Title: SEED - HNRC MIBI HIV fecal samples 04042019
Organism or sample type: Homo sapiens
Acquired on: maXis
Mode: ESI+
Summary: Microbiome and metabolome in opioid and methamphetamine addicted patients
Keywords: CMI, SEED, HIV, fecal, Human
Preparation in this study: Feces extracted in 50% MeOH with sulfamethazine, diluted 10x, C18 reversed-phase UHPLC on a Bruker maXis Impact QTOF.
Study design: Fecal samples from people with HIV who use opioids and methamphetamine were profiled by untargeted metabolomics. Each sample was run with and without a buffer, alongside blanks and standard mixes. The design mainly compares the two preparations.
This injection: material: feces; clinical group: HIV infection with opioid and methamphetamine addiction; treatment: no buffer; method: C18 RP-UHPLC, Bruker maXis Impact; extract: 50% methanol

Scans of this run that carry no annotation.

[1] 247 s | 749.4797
591.385 (999), 749.479 (560), 592.389 (365), 573.375 (231), 434.312 (124), 83.049 (104), 574.379 (87), 593.393 (79), 416.302 (78), 127.076 (76), 115.076 (61), 398.292 (34), 435.314 (30), 186.149 (22)

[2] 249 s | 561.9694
561.969 (999), 89.061 (327), 481.265 (267), 559.958 (230), 437.236 (229), 525.290 (226), 393.209 (193), 560.295 (185), 133.088 (164), 180.103 (161), 349.185 (152), 305.155 (126), 546.250 (125), 482.265 (117), 166.087 (102), 526.290 (98), 177.111 (84), 111.044 (77), 87.045 (72), 559.319 (70), 243.122 (69), 287.148 (59)

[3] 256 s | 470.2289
345.145 (999), 346.146 (244), 180.102 (129), 166.086 (104), 343.164 (77), 344.172 (69), 347.103 (56), 468.258 (56), 353.246 (38), 149.098 (36), 133.103 (34), 168.105 (34), 317.146 (34), 124.075 (34), 347.148 (33), 173.134 (33), 299.142 (32), 105.070 (28), 138.055 (26), 130.065 (26), 301.153 (25), 246.117 (25)

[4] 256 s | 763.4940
605.401 (999), 763.494 (536), 606.404 (403), 587.390 (203), 113.060 (97), 172.097 (92), 434.313 (88), 607.407 (85), 127.075 (82), 83.049 (77), 588.391 (72), 115.076 (55), 416.299 (52), 592.407 (30), 186.151 (25), 158.118 (23), 398.291 (21)

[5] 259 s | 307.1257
182.118 (999), 122.097 (444), 247.180 (141), 164.107 (126), 183.122 (113), 126.091 (85), 180.102 (85), 83.087 (77), 123.098 (60), 95.048 (46), 164.070 (42), 120.081 (36), 108.080 (35), 174.058 (34), 178.066 (34), 269.084 (32), 289.160 (32), 125.079 (31), 110.096 (30), 136.114 (30)

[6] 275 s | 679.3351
192.103 (999), 389.172 (261), 264.086 (243), 317.186 (240), 343.166 (220), 429.164 (179), 301.157 (177), 266.104 (170), 554.247 (163), 166.086 (130), 220.099 (118), 492.245 (97), 344.170 (86), 357.181 (83), 430.172 (80), 193.105 (74), 204.105 (73), 180.101 (67), 411.156 (67), 291.171 (61), 318.192 (59), 218.082 (57)

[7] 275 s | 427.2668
427.266 (999), 166.087 (167), 180.103 (141), 343.164 (106), 301.154 (91), 355.165 (62), 145.099 (62), 249.112 (59), 164.107 (58), 321.113 (56), 187.148 (55), 124.076 (54), 125.082 (54), 109.100 (52), 235.122 (51), 217.124 (50), 162.090 (49), 137.058 (48), 153.037 (48), 179.067 (48), 93.070 (47), 273.160 (46)

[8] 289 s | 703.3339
578.250 (999), 703.333 (507), 455.182 (497), 579.253 (456), 453.167 (427), 454.174 (375), 580.263 (243), 456.185 (177), 593.333 (148), 343.166 (127), 381.146 (116), 344.174 (112), 581.269 (87), 292.118 (61), 382.151 (58), 290.105 (56), 468.251 (50), 591.319 (49), 411.154 (42), 469.258 (41), 437.173 (40), 383.162 (39)

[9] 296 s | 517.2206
142.939 (999), 517.219 (280), 166.086 (136), 515.332 (123), 343.173 (118), 144.936 (84), 159.118 (83), 389.176 (71), 419.251 (65), 500.368 (64), 299.139 (55), 132.101 (53), 399.330 (52), 185.130 (51), 135.118 (50), 515.242 (50), 287.141 (49), 199.144 (48), 381.318 (48), 153.089 (47), 501.334 (46), 261.149 (45)

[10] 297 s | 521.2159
521.212 (999), 159.118 (77), 138.092 (74), 166.087 (73), 147.117 (68), 518.223 (65), 173.134 (58), 180.105 (55), 500.372 (54), 519.239 (52), 157.101 (52), 519.315 (52), 518.314 (49), 486.358 (47), 461.188 (46), 215.143 (44), 395.196 (43), 429.231 (43), 135.117 (43), 299.145 (43), 257.163 (42), 460.234 (42)

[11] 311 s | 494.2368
319.138 (999), 494.238 (873), 320.142 (120), 436.229 (109), 176.107 (97), 285.183 (77), 447.243 (58), 286.192 (48), 465.254 (47), 267.172 (46), 492.300 (39), 261.134 (38), 437.237 (37), 149.096 (33), 413.273 (33), 142.938 (33), 453.269 (32), 491.310 (31), 191.106 (30), 166.087 (28), 211.146 (28), 221.132 (28)

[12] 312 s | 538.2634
538.263 (999), 363.163 (417), 480.256 (120), 364.167 (85), 176.109 (41), 481.259 (35), 220.135 (20), 305.161 (16), 365.172 (15), 345.151 (11), 482.266 (9)

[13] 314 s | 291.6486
176.108 (999), 120.044 (239), 177.111 (146), 164.072 (63), 220.134 (34), 92.051 (21), 121.047 (21)

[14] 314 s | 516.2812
176.108 (999), 177.111 (162), 142.937 (109), 383.335 (80), 166.086 (69), 220.132 (57), 175.149 (45), 283.242 (37), 514.307 (36), 145.101 (31), 215.181 (30), 401.347 (30), 514.357 (28), 135.116 (26), 286.185 (25), 429.227 (25), 513.318 (24), 201.167 (24), 259.144 (24), 343.168 (24), 203.180 (23), 124.077 (22)

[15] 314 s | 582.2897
582.289 (999), 407.191 (194), 524.286 (104), 408.196 (29), 525.290 (29), 176.109 (20), 220.136 (9), 389.181 (8), 297.128 (6), 349.185 (6), 579.348 (6), 409.192 (6), 177.111 (6)

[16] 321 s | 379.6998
176.107 (999), 120.045 (265), 177.111 (207), 164.071 (199), 137.060 (126), 220.131 (62), 165.085 (59), 167.109 (51), 121.047 (51)

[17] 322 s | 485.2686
176.107 (999), 162.113 (184), 177.111 (125), 107.085 (25), 147.116 (24), 178.111 (23), 426.192 (23), 199.152 (23), 285.182 (21), 220.135 (21), 445.237 (21), 465.266 (20)

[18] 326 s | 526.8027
176.107 (999), 177.112 (263), 159.119 (132), 413.267 (114), 343.175 (87), 145.101 (65), 290.144 (64), 255.214 (58), 435.246 (57), 405.179 (54), 123.119 (53), 220.134 (52), 229.156 (51), 357.267 (49)

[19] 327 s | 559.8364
176.108 (999), 142.939 (451), 557.264 (153), 177.112 (123), 526.297 (86), 544.308 (81), 301.159 (73), 164.918 (65), 543.326 (54), 556.263 (53), 286.148 (51), 180.102 (50), 558.281 (47), 113.098 (46), 164.071 (46), 166.086 (42), 126.022 (42)

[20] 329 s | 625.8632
623.031 (999), 176.108 (304), 622.029 (287), 624.031 (160), 540.005 (90), 541.008 (86), 177.110 (66), 164.069 (36), 559.014 (36), 475.992 (32), 393.970 (31), 455.985 (27), 478.990 (27), 351.961 (23), 289.947 (22), 558.012 (21), 415.972 (21)

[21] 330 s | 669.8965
176.108 (999), 164.071 (117), 177.112 (110), 133.087 (84), 166.084 (82), 653.351 (50), 178.115 (45), 437.261 (42)

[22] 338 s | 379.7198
176.108 (999), 120.045 (149), 164.072 (103), 177.109 (91), 121.047 (34), 220.135 (33), 105.070 (32), 92.049 (30), 377.313 (29)

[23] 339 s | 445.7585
176.107 (999), 177.111 (133), 164.071 (42), 120.044 (27), 220.134 (21)

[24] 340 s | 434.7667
176.108 (999), 164.071 (295), 177.111 (135), 220.133 (56), 165.074 (33), 103.076 (31), 120.045 (28)

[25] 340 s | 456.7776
176.108 (999), 164.071 (228), 177.111 (121), 220.135 (39), 103.075 (26), 120.044 (24)

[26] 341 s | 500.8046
176.108 (999), 164.071 (173), 177.110 (130), 220.134 (34), 103.076 (26)

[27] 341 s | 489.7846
176.107 (999), 177.111 (127)

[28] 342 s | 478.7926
176.107 (999), 164.071 (185), 177.111 (120), 220.134 (29), 165.075 (27), 120.046 (22), 103.076 (21)

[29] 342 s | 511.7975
176.107 (999), 177.111 (114)

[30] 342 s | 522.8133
176.107 (999), 164.071 (155), 177.111 (152), 220.134 (44), 103.075 (26)

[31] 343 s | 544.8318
176.107 (999), 177.111 (171), 164.071 (168), 220.134 (48), 133.087 (26), 103.074 (24), 165.075 (21)

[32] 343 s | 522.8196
176.107 (999), 164.071 (116), 177.111 (95), 220.134 (72), 89.061 (41), 520.329 (33), 165.073 (26)

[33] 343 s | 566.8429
176.107 (999), 177.111 (160), 164.071 (146), 220.132 (37), 103.077 (23)

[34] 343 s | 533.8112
176.108 (999), 177.110 (135), 531.297 (44), 311.161 (27), 408.189 (25), 133.090 (24), 150.096 (23), 151.117 (22)

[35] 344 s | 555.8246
176.107 (999), 177.112 (90), 142.940 (31), 220.131 (30), 147.117 (21)

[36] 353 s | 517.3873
517.384 (999), 431.248 (703), 449.257 (572), 515.366 (222), 432.252 (148), 467.267 (147), 487.377 (123), 415.281 (122), 413.233 (118), 450.261 (97), 395.226 (70), 416.293 (49), 514.305 (42), 414.244 (39), 468.277 (36), 488.369 (36), 95.087 (29), 497.301 (24)

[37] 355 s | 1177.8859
357.280 (999), 358.283 (254), 375.290 (171), 785.591 (104), 339.270 (68), 786.595 (57), 376.293 (45), 359.287 (36), 767.583 (23)

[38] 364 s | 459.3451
459.344 (999), 457.331 (232), 165.091 (58), 253.196 (50)

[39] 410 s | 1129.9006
359.295 (999), 360.299 (264), 341.285 (150), 323.274 (47), 342.288 (39), 195.139 (36), 249.186 (34), 361.302 (33), 163.149 (30), 149.133 (29), 177.164 (28), 223.170 (27), 209.154 (26), 245.227 (25), 263.201 (25), 169.123 (25)

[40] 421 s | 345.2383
345.238 (999), 343.219 (60)

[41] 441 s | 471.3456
471.343 (999), 321.279 (140)

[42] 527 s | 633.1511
633.150 (999), 357.070 (49), 355.069 (27), 223.068 (26), 373.103 (18), 358.069 (16), 356.072 (16), 299.065 (15), 225.044 (15), 268.993 (14), 301.066 (14), 300.063 (12), 268.006 (11), 147.067 (11), 371.097 (11), 207.031 (10), 284.811 (10), 343.013 (9), 227.043 (8), 285.008 (7), 283.049 (7), 359.030 (7)

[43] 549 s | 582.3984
582.402 (999), 184.890 (112), 244.847 (52)

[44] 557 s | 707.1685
707.169 (999), 357.070 (30), 355.069 (16), 223.063 (13), 281.051 (13), 227.040 (12), 73.048 (11), 358.071 (10), 299.060 (9), 360.036 (8), 356.071 (8), 431.086 (8), 282.053 (7), 268.992 (7), 343.016 (7), 373.100 (7), 361.028 (7), 301.060 (7), 224.065 (7), 184.890 (7), 284.814 (6), 300.071 (5)

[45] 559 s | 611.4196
611.423 (999), 284.815 (96), 184.890 (74), 354.077 (62), 355.068 (52), 242.849 (49), 446.722 (44)

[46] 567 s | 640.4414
640.444 (999), 637.147 (67), 184.888 (59), 162.908 (37), 638.623 (35), 638.134 (35), 284.812 (34), 216.926 (32)

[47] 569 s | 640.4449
640.446 (999), 184.890 (36), 242.849 (26), 80.949 (25), 311.291 (23), 162.906 (23), 284.814 (21), 285.817 (19)

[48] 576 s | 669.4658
669.465 (999), 284.814 (58), 184.888 (39)

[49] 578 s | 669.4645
669.467 (999), 284.815 (39), 184.891 (31), 342.777 (19), 667.472 (19), 666.626 (18)

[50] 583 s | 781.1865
781.187 (999), 357.070 (44), 356.069 (23), 355.070 (20), 299.062 (14), 430.087 (13), 360.029 (12), 372.104 (12), 371.101 (12), 359.032 (11), 281.052 (10), 223.062 (10), 207.033 (10), 90.978 (9), 431.084 (9), 301.061 (9), 342.778 (9), 282.052 (8), 358.072 (7), 300.072 (7), 373.092 (6), 284.820 (6)

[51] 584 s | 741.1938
299.063 (999), 281.052 (829), 359.028 (766), 149.046 (554), 147.066 (412), 415.036 (332), 341.017 (317), 239.096 (315), 282.052 (303), 225.042 (283), 360.028 (273), 300.063 (271), 326.963 (223), 221.088 (218), 344.980 (211), 355.071 (206), 207.034 (189), 167.055 (186), 356.069 (179), 416.034 (158), 342.020 (147), 301.064 (126)

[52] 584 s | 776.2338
355.069 (999), 429.088 (409), 299.062 (393), 356.072 (370), 223.063 (329), 371.105 (321), 359.031 (301), 341.015 (298), 372.098 (257), 373.092 (257), 285.008 (221), 357.069 (220), 281.049 (189), 149.046 (166), 342.776 (160), 266.993 (142), 430.093 (141), 297.079 (114), 343.016 (111)

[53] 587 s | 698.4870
698.486 (999), 216.922 (46), 284.816 (38), 190.903 (34), 226.952 (33), 80.948 (26)

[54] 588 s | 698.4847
698.488 (999), 242.846 (23), 446.727 (18), 90.977 (18), 80.947 (17), 216.923 (16)

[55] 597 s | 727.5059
727.508 (999), 216.923 (56), 284.814 (56), 184.888 (42), 725.795 (41), 402.730 (37)

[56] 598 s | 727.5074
727.507 (999), 216.923 (61), 226.950 (24)

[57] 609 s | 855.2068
855.207 (999), 355.069 (123), 357.070 (97), 356.070 (60), 299.063 (52), 281.051 (35), 373.095 (33), 223.064 (32), 430.089 (30), 359.030 (28), 282.052 (26), 361.022 (25), 147.065 (24), 360.030 (24), 371.101 (24), 266.999 (23), 300.064 (21), 149.046 (21), 226.955 (21), 372.102 (20), 358.067 (19), 216.920 (18)

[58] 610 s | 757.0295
757.031 (999), 216.921 (44), 226.954 (31), 352.810 (30), 256.820 (28), 546.643 (23), 206.896 (23)

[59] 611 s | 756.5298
756.526 (999), 216.922 (103), 226.951 (51), 80.945 (41), 256.823 (38)

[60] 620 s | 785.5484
785.548 (999), 783.184 (130), 216.921 (63), 782.197 (35), 781.526 (29), 218.920 (28), 226.949 (27), 783.856 (27)

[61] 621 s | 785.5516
785.551 (999), 216.921 (56), 783.175 (49), 218.919 (45), 284.815 (37), 200.954 (30), 782.187 (29)

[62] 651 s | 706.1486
706.148 (999), 226.953 (310), 216.925 (183), 206.894 (127), 551.323 (110), 663.451 (94), 158.966 (79), 343.224 (73), 200.952 (65)

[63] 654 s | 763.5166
101.071 (999), 226.951 (263), 216.923 (139), 158.965 (106), 206.897 (54), 362.925 (44)
